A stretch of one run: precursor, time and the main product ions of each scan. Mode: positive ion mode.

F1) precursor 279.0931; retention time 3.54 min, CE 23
279.0930 100
202.0894 8
257.0301 5
123.1251 4
57.9128 4

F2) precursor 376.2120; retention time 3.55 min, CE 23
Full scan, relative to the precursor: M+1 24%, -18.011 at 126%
228.9626 100
202.9449 65
98.9228 61
112.8711 60
198.9890 60
81.0130 59

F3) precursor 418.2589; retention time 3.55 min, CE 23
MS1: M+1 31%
101.0779 100
412.6590 92

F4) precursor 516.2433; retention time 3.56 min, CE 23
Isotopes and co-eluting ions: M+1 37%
516.2430 100
457.2334 4
209.2191 1
203.1548 1
193.1497 1

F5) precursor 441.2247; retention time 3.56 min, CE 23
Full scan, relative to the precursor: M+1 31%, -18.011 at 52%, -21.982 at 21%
441.2242 100
53.9637 4
65.8927 3
229.8187 3
403.1538 3
88.0086 3

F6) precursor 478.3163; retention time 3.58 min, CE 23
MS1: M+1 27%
202.0894 100
204.8237 68
306.2766 67
70.0166 60

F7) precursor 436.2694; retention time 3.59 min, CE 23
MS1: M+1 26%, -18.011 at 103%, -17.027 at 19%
202.0894 100
87.8619 57
326.3294 53
68.9652 51
302.2155 50
420.8976 47
104.0356 46
238.7521 45
85.0707 44
52.9671 43

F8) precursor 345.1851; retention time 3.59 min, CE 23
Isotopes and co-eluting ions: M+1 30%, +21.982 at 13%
202.0894 100
329.9909 61
96.0581 53
336.3688 50

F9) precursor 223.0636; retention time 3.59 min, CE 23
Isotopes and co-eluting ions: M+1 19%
223.0636 100
65.0872 11
159.1071 11
162.8380 11

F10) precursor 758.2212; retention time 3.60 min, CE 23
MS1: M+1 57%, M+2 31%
299.0614 100
429.0881 73
503.1070 51
415.0358 49
355.0699 36
281.0503 35
359.0286 34
239.0954 24
221.0846 15
341.0174 11
149.0448 11
202.0893 10
295.1031 10
627.2792 8

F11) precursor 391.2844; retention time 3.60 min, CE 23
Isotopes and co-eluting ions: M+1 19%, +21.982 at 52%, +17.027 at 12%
256.6714 100
86.5458 94
110.3615 90
94.8517 86
82.6232 85
50.8924 85
87.2460 83
66.6479 79
74.2342 79
159.9585 79
63.9910 77
306.4677 76
60.0047 75

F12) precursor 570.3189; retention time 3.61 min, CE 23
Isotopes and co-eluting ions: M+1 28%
184.0735 100
202.0894 12
570.3193 8
386.7162 7
394.2973 7
466.7128 7
256.0843 7

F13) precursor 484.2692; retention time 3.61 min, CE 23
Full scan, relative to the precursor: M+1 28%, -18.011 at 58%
484.2755 100
372.7488 26
157.8055 24
152.9127 22
209.8812 22
443.9333 21

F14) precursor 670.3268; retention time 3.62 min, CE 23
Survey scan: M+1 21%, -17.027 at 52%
190.7256 100
178.5449 97
238.3092 91
126.7883 91
77.1125 90
90.5781 89
308.4902 85
81.4963 83
71.2468 82
82.8158 78

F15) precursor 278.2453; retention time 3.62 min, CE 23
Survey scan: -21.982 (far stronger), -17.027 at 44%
278.2456 100
219.1267 54
231.0879 49
66.8806 46
63.0213 43
62.0690 40

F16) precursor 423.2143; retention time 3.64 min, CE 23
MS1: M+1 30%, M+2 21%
423.2146 100
202.0779 36
228.9682 6
65.9985 6
397.8853 6
284.7796 5
293.9666 5
307.8377 5
54.0373 5
210.7912 5

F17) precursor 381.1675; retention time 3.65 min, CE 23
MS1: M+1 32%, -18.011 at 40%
381.1667 100
202.0782 29
203.0837 8
127.1113 5
134.8390 5
181.1324 5

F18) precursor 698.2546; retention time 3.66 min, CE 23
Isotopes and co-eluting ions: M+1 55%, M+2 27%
202.0778 100
228.9713 32
295.1035 31
369.1222 23
120.8344 19
419.1427 18
146.0161 17
174.0581 17
424.9017 16

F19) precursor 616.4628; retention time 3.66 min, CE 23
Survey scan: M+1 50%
202.0779 100
501.7447 18
412.4527 17
148.9646 17
87.8613 16
542.6646 16
133.0294 16
178.7832 15
228.9730 14
191.0699 14
93.8764 14
93.9102 14

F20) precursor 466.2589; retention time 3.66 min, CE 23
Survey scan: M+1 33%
202.0781 100
228.9710 29
391.7337 17
315.8068 16

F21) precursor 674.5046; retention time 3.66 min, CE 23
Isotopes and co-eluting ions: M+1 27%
202.0779 100
89.0596 23
341.2560 21
492.6942 20
381.1959 19
142.8183 18
76.0242 18
121.1327 16
195.0786 16

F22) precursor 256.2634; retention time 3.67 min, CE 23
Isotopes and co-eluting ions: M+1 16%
256.2632 100
256.2172 2

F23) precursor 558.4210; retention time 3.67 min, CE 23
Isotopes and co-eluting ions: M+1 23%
172.8025 100
91.9174 97
111.9992 92
370.9030 91
111.9246 87
313.0283 86
159.0633 83
89.0999 83
157.8704 80

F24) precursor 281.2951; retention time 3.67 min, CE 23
281.2949 100
205.9788 10

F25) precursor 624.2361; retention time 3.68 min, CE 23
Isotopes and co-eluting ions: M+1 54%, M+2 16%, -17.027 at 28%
90.9264 100
249.0562 95
312.3515 86
89.1130 86
247.2044 86
140.0070 84
245.7933 83
121.9605 82
79.9287 81

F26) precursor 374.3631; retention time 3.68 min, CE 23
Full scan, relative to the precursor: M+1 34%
374.3638 100
88.9780 4
269.9478 4
228.9687 4
125.0257 4
138.8260 3
74.0943 3

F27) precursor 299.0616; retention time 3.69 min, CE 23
199.0727 100
228.9650 85
59.9967 80
225.1276 76
50.0190 72
289.0923 71
281.0521 70
54.9523 69

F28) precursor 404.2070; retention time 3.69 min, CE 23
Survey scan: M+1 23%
103.8759 100
86.9510 98
92.0311 95
64.9488 92

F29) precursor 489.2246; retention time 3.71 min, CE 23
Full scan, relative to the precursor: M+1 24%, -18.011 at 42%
489.2253 100
228.9629 7
171.0679 5
330.3079 5
459.8071 5

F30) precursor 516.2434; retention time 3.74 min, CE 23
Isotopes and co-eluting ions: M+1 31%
516.2430 100
457.2320 6
389.9179 2
86.0237 2
414.3002 2
76.0833 2
284.1398 2

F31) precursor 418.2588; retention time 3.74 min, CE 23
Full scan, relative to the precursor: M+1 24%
334.8707 100
171.0688 92
390.0413 87
235.7704 78
149.0398 78

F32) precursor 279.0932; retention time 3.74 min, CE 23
279.0932 100
79.8737 5
98.0551 5
56.9682 5
195.1030 5
236.1638 4

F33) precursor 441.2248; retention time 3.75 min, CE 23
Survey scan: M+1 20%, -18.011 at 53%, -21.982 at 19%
441.2245 100
202.0894 7
312.7784 4
348.8428 4
307.2867 3
358.2591 3
95.1260 3
439.0275 3

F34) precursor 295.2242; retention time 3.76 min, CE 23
295.2246 100
202.0893 57
52.0314 28

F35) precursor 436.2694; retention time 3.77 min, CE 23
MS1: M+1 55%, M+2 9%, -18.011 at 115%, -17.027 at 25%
228.9671 100
182.8393 83
338.0439 76
315.7764 67
102.0341 60

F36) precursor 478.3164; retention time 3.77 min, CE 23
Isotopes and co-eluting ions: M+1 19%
202.0894 100
249.7185 56
402.9214 55
367.8608 51
87.8845 51
277.9434 50
337.8882 46

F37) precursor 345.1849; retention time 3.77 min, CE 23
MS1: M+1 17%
147.0975 100
212.8463 94
217.9258 88

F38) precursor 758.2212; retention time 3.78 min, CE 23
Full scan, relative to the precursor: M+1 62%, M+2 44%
299.0618 100
429.0891 69
503.1072 48
355.0699 43
415.0369 40
281.0507 35
359.0283 32
239.0951 21
221.0849 17
341.0177 13
225.0433 10
149.0447 10
202.0894 9
228.9677 7

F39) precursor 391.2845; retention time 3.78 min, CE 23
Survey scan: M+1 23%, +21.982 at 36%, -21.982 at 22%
63.2759 100
54.0817 98
67.2430 96
64.2576 94
149.4532 92
243.5422 84
88.6176 79

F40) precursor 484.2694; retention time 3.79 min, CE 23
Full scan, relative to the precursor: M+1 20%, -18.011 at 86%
484.2747 100
202.0894 43
62.8857 29
385.8519 27
60.8900 26
227.7724 25
384.6772 23
98.9997 22

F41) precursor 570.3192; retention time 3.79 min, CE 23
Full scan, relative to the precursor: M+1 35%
184.0734 100
570.3192 21
474.7218 7
103.8984 7
332.2992 7
106.1145 6
176.8483 6
155.0613 6

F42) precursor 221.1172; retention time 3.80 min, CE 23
221.1172 100
90.9768 15
101.8557 4
88.8811 4
66.8941 4

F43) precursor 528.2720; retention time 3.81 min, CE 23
202.0895 100
228.9665 63
133.0857 62
258.8588 62
259.9080 57
81.9737 54
413.7016 52
220.1342 49

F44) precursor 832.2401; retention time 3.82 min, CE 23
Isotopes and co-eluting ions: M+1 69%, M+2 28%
355.0700 100
299.0625 34
221.0848 24
202.0893 18
415.0378 16
239.0952 15
228.9681 15
149.0451 12
605.5283 11
162.9692 11
281.0526 10
689.6195 10
344.4206 10
751.3288 10

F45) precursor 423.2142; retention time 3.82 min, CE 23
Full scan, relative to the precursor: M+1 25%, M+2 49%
423.2140 100
228.9680 6
162.2006 5
174.0785 5
250.1598 5
104.0381 5
165.1577 5
142.1111 5
60.9805 4

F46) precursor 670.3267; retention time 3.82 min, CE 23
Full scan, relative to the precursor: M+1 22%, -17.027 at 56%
504.7561 100
580.9935 91
627.1333 83
450.7614 80
583.3864 76
520.9518 74
568.8819 71
303.6969 69

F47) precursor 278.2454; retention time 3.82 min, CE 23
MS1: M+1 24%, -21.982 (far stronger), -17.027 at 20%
278.2468 100
214.2260 51
100.1282 51
224.1996 47
215.8908 46
53.9095 46

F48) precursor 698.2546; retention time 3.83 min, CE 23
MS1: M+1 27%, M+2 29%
80.9481 100
624.3191 99
88.0942 96
532.7617 86
139.9992 82
88.9782 79

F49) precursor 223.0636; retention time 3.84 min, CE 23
223.0636 100
118.9596 14
124.0312 12
125.1561 11

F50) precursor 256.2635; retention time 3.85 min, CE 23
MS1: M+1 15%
256.2633 100

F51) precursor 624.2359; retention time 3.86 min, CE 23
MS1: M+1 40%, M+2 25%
202.0895 100
233.9086 62
89.0767 60
152.1010 55

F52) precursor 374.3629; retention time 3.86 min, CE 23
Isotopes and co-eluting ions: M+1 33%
374.3636 100
202.0894 7
228.9654 5
89.8794 4
78.8849 4
199.8444 4
305.0611 4
207.7545 4
126.1427 4
108.9813 3

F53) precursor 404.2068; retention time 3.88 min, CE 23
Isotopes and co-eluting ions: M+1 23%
228.9660 100
154.1992 70
73.0074 70
391.1635 69

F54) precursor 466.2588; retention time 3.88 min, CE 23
390.7545 100
394.2065 100
390.8201 90
56.9216 87
439.2274 86
73.9566 82

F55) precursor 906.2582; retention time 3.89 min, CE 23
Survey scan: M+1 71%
202.0781 100
355.0713 60
429.0893 41
299.0616 32
257.9134 25
136.0004 21
161.9678 21
422.3490 21
378.2243 20
105.1299 19
152.1293 18
341.8492 18
186.1273 18

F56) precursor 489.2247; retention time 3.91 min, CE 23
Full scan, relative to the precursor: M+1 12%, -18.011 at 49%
489.2250 100
202.0782 20
465.1634 5
362.7101 4

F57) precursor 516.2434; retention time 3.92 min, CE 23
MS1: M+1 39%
516.2433 100
202.0780 13
457.2322 7
146.9822 2
130.1524 2
399.7551 2
334.1568 2
61.9327 2

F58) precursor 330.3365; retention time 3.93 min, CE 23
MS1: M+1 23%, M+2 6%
330.3366 100
188.1152 11
187.1118 6
270.1928 5
99.1253 1
64.9598 1

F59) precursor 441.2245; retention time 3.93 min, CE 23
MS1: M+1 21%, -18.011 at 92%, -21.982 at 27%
441.2244 100
402.2326 3
141.0465 3
58.0215 3
228.9616 3
401.2845 3
64.0537 3
74.0835 3
69.8986 3
117.8782 3

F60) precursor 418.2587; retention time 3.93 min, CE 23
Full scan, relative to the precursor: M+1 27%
61.8052 100
86.5805 100
51.4912 97
278.6985 95
251.0450 93
68.5730 89

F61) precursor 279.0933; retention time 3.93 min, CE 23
279.0932 100
279.2315 16
279.1935 9
279.1754 8

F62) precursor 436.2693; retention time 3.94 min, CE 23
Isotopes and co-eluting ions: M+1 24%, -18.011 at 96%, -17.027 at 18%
58.0953 100
239.4771 100
52.9382 95
55.1268 94
226.8819 92
100.4816 92
67.1997 86
65.0879 83

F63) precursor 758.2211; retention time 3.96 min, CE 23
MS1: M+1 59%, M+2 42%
299.0616 100
503.1067 68
429.0883 65
281.0506 51
355.0696 50
359.0279 40
415.0356 39
221.0845 18
80.9480 15
341.0171 13
149.0449 13
758.2230 13
295.1026 12
239.0948 11

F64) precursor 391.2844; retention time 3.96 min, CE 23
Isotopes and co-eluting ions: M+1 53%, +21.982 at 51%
228.9649 100
63.0950 83
145.1443 75
52.0049 74

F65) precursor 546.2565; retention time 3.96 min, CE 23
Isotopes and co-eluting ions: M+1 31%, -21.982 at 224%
546.2562 100
184.0734 10
167.9794 3
485.2048 3
185.0773 2
149.8898 1
65.8961 1
58.9495 1

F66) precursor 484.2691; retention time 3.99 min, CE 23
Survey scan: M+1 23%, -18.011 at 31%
484.2751 100
202.0895 42
150.9325 25
150.9240 24
67.0340 23
308.1422 23
295.1955 22
207.9999 22
332.0195 22
83.0120 21
471.2995 21
104.0513 21
136.9816 20
271.1092 20

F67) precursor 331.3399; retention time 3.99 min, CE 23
331.3398 100
210.1877 5
89.9614 5
187.0054 4
304.9719 4
140.0777 4
161.0487 4

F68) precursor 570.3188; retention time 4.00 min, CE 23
184.0734 100
509.2053 12
570.3176 12
228.9623 9
403.9124 6
167.9798 6
371.2284 5
228.9744 5
217.1604 5
180.9084 5
122.9400 5
425.4067 5
404.2305 4
189.9886 4

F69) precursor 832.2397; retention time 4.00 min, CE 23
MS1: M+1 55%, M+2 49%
355.0699 100
299.0620 28
415.0370 20
221.0842 19
202.0893 19
281.0515 18
239.0956 13
429.0876 12
764.9203 11
215.0547 9
569.8528 9
683.0925 9
95.0364 8

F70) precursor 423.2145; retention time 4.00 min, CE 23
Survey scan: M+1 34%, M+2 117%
423.2139 100
228.9645 6
402.1173 4
331.8054 4
246.0922 3
183.1094 3
123.9833 3
89.0599 3
70.0819 3

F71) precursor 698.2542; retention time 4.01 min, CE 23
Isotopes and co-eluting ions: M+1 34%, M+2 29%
369.1205 100
90.9664 67
562.2116 56
82.9614 55

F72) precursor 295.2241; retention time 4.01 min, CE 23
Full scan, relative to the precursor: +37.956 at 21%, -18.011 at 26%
295.2252 100
235.7340 15
171.8979 14
102.8940 13

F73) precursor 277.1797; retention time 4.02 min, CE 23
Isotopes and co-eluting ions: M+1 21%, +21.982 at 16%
277.1794 100
76.0537 6

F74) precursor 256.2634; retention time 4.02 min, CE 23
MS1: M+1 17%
256.2632 100

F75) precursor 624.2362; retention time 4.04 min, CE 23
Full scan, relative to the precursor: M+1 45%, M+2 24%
267.9000 100
228.9707 99
152.1561 95
554.9255 91
554.9833 88
390.3560 86
113.9752 85

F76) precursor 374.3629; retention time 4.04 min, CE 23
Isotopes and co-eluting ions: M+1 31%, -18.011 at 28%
374.3639 100
290.2143 5
136.9788 5
143.1218 5
295.3116 4
105.9583 4

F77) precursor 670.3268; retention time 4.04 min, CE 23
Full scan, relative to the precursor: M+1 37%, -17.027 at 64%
106.9117 100
532.1562 97
225.2579 94
82.9450 89
443.2670 87
93.9217 86
130.9937 84

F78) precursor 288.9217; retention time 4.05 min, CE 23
128.0318 100
259.1219 92
253.9061 88
232.1868 78

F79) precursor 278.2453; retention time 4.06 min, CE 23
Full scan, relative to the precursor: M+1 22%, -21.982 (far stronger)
278.2462 100
67.0895 39
109.8864 32

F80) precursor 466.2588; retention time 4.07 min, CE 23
228.9666 100
192.0730 76
384.9855 74
138.0508 74
317.2260 72
131.9486 71

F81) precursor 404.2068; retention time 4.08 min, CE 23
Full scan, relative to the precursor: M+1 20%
93.0972 100
199.9954 100
261.8583 89
82.0002 87

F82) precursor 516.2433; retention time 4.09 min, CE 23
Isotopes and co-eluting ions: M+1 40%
516.2431 100
457.2315 7
82.0904 2
72.9378 2
260.8459 2
365.1363 2
57.0346 2
304.8311 2

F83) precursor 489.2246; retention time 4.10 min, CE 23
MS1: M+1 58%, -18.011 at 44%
489.2247 100
86.0414 4
223.4079 4
356.5125 3
80.5587 3
149.2126 3
201.7935 3
74.6852 3
61.4903 3
89.4291 3

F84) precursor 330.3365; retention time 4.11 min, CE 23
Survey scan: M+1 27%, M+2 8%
330.3364 100
188.1150 14
187.1114 6
270.1929 4
88.9779 1
97.1020 1
269.1221 1
188.1626 1
305.2047 1
163.8046 1
135.1663 1

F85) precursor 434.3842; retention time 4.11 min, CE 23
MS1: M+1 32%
434.3844 100
202.0894 10
328.0570 6
238.8066 6
108.9539 6
92.9738 5

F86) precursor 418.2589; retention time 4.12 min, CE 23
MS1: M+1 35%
65.6727 100
159.6839 98
51.5371 97
269.7855 96
113.4026 95
172.4862 93
183.6579 92
257.8517 92
50.8208 90
91.3180 88
51.1195 87

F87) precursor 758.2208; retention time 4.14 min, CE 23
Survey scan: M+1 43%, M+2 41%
299.0616 100
429.0884 59
415.0357 52
503.1062 51
281.0506 46
355.0695 41
359.0285 38
221.0843 23
239.0954 19
341.0185 15
225.0429 12
149.0452 11
758.2209 11
88.9785 7

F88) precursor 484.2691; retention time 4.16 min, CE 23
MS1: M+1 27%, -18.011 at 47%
484.2757 100
102.8822 21
212.9466 20
315.1938 17
333.3919 16
55.0196 16
184.0729 16

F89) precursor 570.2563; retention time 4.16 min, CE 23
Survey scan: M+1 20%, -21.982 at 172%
570.2567 100
184.0733 32
202.0781 12
509.2029 7
203.0805 4
185.0766 4
167.9801 4
133.0861 2
371.2281 2
228.9636 2
421.8781 2
186.0365 2
65.9736 2
503.1411 2

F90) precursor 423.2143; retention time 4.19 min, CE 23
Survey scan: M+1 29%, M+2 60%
423.2143 100
228.9657 7
84.0889 3
400.9414 3
118.9378 3
52.9032 3

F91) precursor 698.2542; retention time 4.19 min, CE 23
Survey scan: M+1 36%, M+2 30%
295.1020 100
197.0507 97
239.0951 92
239.0561 85
281.3512 84
101.9277 77

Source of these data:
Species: Homo sapiens
Mass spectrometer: Thermo Orbitrap Exploris 240
Treatment: HCMV infection (TB40/E-GFP)
Time: 48 hours post infection
Material: cultured fibroblast cells
Strain: HFF-hTERT fibroblasts
Sample: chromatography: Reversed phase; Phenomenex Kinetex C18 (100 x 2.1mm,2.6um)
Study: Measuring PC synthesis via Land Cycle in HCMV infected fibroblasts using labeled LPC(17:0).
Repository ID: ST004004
